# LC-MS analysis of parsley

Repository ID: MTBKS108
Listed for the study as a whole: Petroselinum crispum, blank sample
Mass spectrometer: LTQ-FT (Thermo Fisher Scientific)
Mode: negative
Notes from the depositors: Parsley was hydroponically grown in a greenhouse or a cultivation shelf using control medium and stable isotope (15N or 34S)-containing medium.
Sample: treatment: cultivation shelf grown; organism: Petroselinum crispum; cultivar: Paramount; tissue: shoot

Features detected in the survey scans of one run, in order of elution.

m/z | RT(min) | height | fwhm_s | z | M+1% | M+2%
846.0746 | 37.28 | 2.1e4 | 23 | - | - | -
388.1680 | 37.28 | 1.4e4 | 52 | - | - | -
750.2129 | 37.34 | 3.6e4 | 27 | - | - | -
725.2146 | 37.34 | 3.3e4 | 16 | - | - | -
610.5693 | 37.34 | 3.0e4 | 67 | - | - | -
491.1753 | 37.34 | 2.3e4 | 31 | - | - | -
1124.1256 | 37.34 | 2.2e4 | 52 | - | - | -
427.1818 | 37.39 | 8.9e4 | 19 | 1 | 20 | -
613.2329 | 37.39 | 8.0e4 | 23 | - | - | -
687.1962 | 37.39 | 6.8e4 | 24 | 1 | 37 | -
539.2338 | 37.39 | 4.1e4 | 26 | - | - | -
797.3497 | 37.39 | 3.0e4 | 13 | - | - | -
756.2494 | 37.44 | 1.5e5 | 34 | - | - | -
861.3014 | 37.44 | 1.5e5 | 16 | - | - | -
787.3065 | 37.44 | 8.8e4 | 21 | 1 | 36 | -
417.1759 | 37.44 | 3.5e4 | 20 | - | - | -
389.1447 | 37.44 | 3.0e4 | 21 | - | - | -
363.1652 | 37.44 | 1.9e4 | 30 | - | - | -
509.1511 | 37.49 | 1.0e5 | 21 | 1 | 20 | 19
680.1998 | 37.49 | 1.0e5 | 15 | - | - | -
421.1647 | 37.49 | 5.3e4 | 14 | - | - | -
377.1454 | 37.49 | 2.3e4 | 28 | - | - | -
361.0961 | 37.55 | 1.4e5 | 34 | - | - | -
1097.2952 | 37.55 | 6.6e4 | 21 | - | - | -
799.2049 | 37.55 | 6.2e4 | 19 | - | - | -
873.3454 | 37.55 | 4.1e4 | 15 | - | - | -
285.0438 | 37.55 | 3.3e4 | 30 | - | - | -
611.1441 | 37.55 | 2.2e4 | 22 | - | - | -
518.8364 | 37.55 | 1.4e4 | 19 | - | - | -
463.2183 | 37.62 | 9.7e4 | 25 | 1 | 26 | -
799.3596 | 37.62 | 5.0e4 | 19 | - | - | -
853.3766 | 37.62 | 4.8e4 | 15 | - | - | -
923.3767 | 37.62 | 4.8e4 | 15 | - | - | -
559.1681 | 37.62 | 3.9e4 | 19 | - | - | -
597.2403 | 37.62 | 1.9e4 | 19 | - | - | -
695.6467 | 37.69 | 1.6e5 | 15 | - | - | -
789.3180 | 37.69 | 1.6e5 | 45 | 1 | 38 | -
1159.3667 | 37.69 | 1.4e5 | 19 | - | - | -
1213.3826 | 37.69 | 9.3e4 | 15 | - | - | -
899.3822 | 37.69 | 7.4e4 | 22 | 1 | 50 | -
1233.3475 | 37.69 | 5.2e4 | 14 | - | - | -
775.3623 | 37.69 | 4.6e4 | 19 | - | - | -
785.2513 | 37.69 | 4.3e4 | 22 | - | - | -
555.1914 | 37.69 | 3.2e4 | 18 | - | - | -
1156.3047 | 37.69 | 3.2e4 | 18 | - | - | -
877.3913 | 37.75 | 9.0e4 | 14 | - | - | -
863.2983 | 37.75 | 7.8e4 | 41 | 1 | 48 | -
901.3951 | 37.75 | 5.9e4 | 18 | - | - | -
387.1654 | 37.75 | 5.2e4 | 45 | - | - | -
391.1978 | 37.75 | 2.9e4 | 22 | - | - | -
487.1463 | 37.75 | 2.6e4 | 45 | - | - | -
747.0988 | 37.75 | 2.3e4 | 31 | - | - | -
449.1682 | 37.75 | 1.4e4 | 43 | - | - | -
771.1979 | 37.81 | 1.5e5 | 19 | - | - | -
829.2190 | 37.81 | 1.3e5 | 19 | - | - | -
393.1767 | 37.81 | 1.0e5 | 23 | - | - | -
763.2646 | 37.81 | 9.7e4 | 15 | - | - | -
761.2829 | 37.81 | 5.3e4 | 34 | - | - | -
533.1501 | 37.81 | 2.8e4 | 30 | - | - | -
481.1939 | 37.81 | 2.0e4 | 23 | - | - | -
655.2609 | 37.86 | 6.7e4 | 15 | - | - | -
427.1824 | 37.86 | 5.2e4 | 23 | - | - | -
527.2354 | 37.86 | 2.4e4 | 58 | - | - | -
495.2074 | 37.94 | 6.9e4 | 24 | - | - | -
531.1720 | 37.94 | 5.1e4 | 19 | - | - | -
501.1609 | 37.94 | 4.9e4 | 19 | - | - | -
577.1772 | 37.94 | 4.3e4 | 23 | - | - | -
539.2331 | 37.94 | 2.2e4 | 25 | - | - | -
435.1873 | 38.00 | 1.2e5 | 36 | 1 | 19 | -
503.1772 | 38.00 | 7.8e4 | 58 | 1 | 23 | -
599.1600 | 38.00 | 4.4e4 | 16 | - | - | -
389.1817 | 38.00 | 3.3e4 | 23 | - | - | -
361.1509 | 38.00 | 2.6e4 | 35 | - | - | -
485.1332 | 38.00 | 1.2e4 | 39 | - | - | -
609.2747 | 38.00 | 1.0e4 | 21 | - | - | -
1159.3356 | 38.07 | 7.6e4 | 17 | - | - | -
385.1143 | 38.07 | 5.6e4 | 33 | - | - | -
443.1214 | 38.07 | 2.4e4 | 21 | - | - | -
613.2116 | 38.15 | 5.8e4 | 29 | - | - | -
677.0261 | 38.15 | 3.1e4 | 128 | - | - | -
748.6471 | 38.15 | 2.4e4 | 35 | - | - | -
1189.3869 | 38.15 | 2.3e4 | 21 | - | - | -
699.2504 | 38.22 | 1.0e5 | 27 | 1 | 36 | -
1031.2659 | 38.22 | 7.0e4 | 20 | - | - | -
562.0768 | 38.22 | 3.8e4 | 156 | - | - | -
1124.1161 | 38.22 | 2.5e4 | 29 | - | - | -
1035.4379 | 38.22 | 2.1e4 | 25 | - | - | -
847.0670 | 38.22 | 1.8e4 | 30 | - | - | -
775.3596 | 38.28 | 1.2e5 | 18 | - | - | -
803.3917 | 38.28 | 1.2e5 | 15 | - | - | -
315.1083 | 38.28 | 1.1e5 | 23 | - | - | -
825.3390 | 38.28 | 7.8e4 | 31 | - | - | -
502.2138 | 38.28 | 4.9e4 | 23 | - | - | -
573.2422 | 38.28 | 4.8e4 | 20 | - | - | -
521.1938 | 38.28 | 2.9e4 | 18 | - | - | -
671.2784 | 38.28 | 2.9e4 | 27 | - | - | -
482.1031 | 38.28 | 1.7e4 | 27 | - | - | -
745.3316 | 38.35 | 1.5e5 | 18 | 1 | 38 | -
937.4492 | 38.35 | 1.1e5 | 22 | 1 | 41 | -
483.2084 | 38.35 | 1.1e5 | 35 | - | - | -
